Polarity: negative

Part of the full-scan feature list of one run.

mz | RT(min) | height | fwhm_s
184.968 | 18.56 | 1.3e6 | 38
230.936 | 18.56 | 1.2e6 | 30
526.829 | 18.56 | 1.1e6 | 20
164.978 | 18.56 | 1.1e6 | 35
336.901 | 18.56 | 9.9e5 | 29
277.925 | 18.56 | 9.5e5 | 25
140.978 | 18.56 | 9.3e5 | 42
719.267 | 18.56 | 7.6e5 | 23
171.961 | 18.56 | 7.3e5 | 31
359.892 | 18.56 | 7.2e5 | 23
187.956 | 18.56 | 7.2e5 | 23
772.251 | 18.56 | 6.9e5 | 20
970.690 | 18.56 | 6.9e5 | 23
654.791 | 18.56 | 6.4e5 | 16
666.784 | 18.56 | 6.1e5 | 18
269.959 | 18.56 | 6.1e5 | 29
399.885 | 18.56 | 6.0e5 | 23
416.900 | 18.58 | 1.6e6 | 25
253.928 | 18.58 | 7.1e5 | 25
560.318 | 18.58 | 5.8e5 | 21
229.936 | 18.58 | 1.9e6 | 31
82.975 | 18.58 | 1.0e6 | 34
312.915 | 18.58 | 8.8e5 | 25
293.920 | 18.58 | 8.5e5 | 25
124.002 | 18.58 | 7.3e5 | 41
860.054 | 18.58 | 5.8e5 | 23
189.943 | 18.61 | 1.0e6 | 36
80.012 | 18.83 | 1.4e6 | 6
310.878 | 18.98 | 2.2e6 | 12
116.929 | 18.98 | 1.9e6 | 21
350.871 | 18.98 | 1.7e6 | 11
416.843 | 18.98 | 1.5e6 | 9
456.835 | 18.98 | 6.7e5 | 11
100.986 | 19.03 | 4.9e6 | 12
244.906 | 19.03 | 3.4e6 | 12
432.817 | 19.05 | 6.3e5 | 9
204.914 | 19.08 | 5.2e6 | 17
138.942 | 19.08 | 2.9e6 | 9
178.934 | 19.08 | 1.6e6 | 17
326.852 | 19.08 | 1.4e6 | 12
160.950 | 19.08 | 1.3e6 | 6
366.845 | 19.08 | 8.0e5 | 12
260.880 | 19.15 | 2.1e6 | 14
382.819 | 19.15 | 5.9e5 | 11
138.942 | 19.15 | 3.2e6 | 9
182.932 | 19.15 | 2.1e6 | 21
342.826 | 19.17 | 1.2e6 | 14
220.888 | 19.18 | 5.9e6 | 17
72.970 | 19.23 | 2.3e6 | 12
116.960 | 19.26 | 8.0e6 | 32
160.950 | 19.26 | 2.9e6 | 11
198.906 | 19.26 | 2.3e6 | 25
276.854 | 19.26 | 2.1e6 | 20
358.800 | 19.26 | 1.1e6 | 21
236.862 | 19.33 | 5.6e6 | 20
160.950 | 19.33 | 2.9e6 | 19
139.976 | 19.33 | 2.5e6 | 31
95.986 | 19.33 | 2.3e6 | 34
154.916 | 19.33 | 1.6e6 | 25
292.828 | 19.33 | 1.2e6 | 20
238.860 | 19.33 | 1.2e6 | 21
374.774 | 19.33 | 6.3e5 | 19
138.942 | 19.41 | 1.9e6 | 11
244.906 | 19.41 | 6.4e5 | 3
116.929 | 19.54 | 7.5e5 | 14
135.030 | 19.77 | 6.8e5 | 6
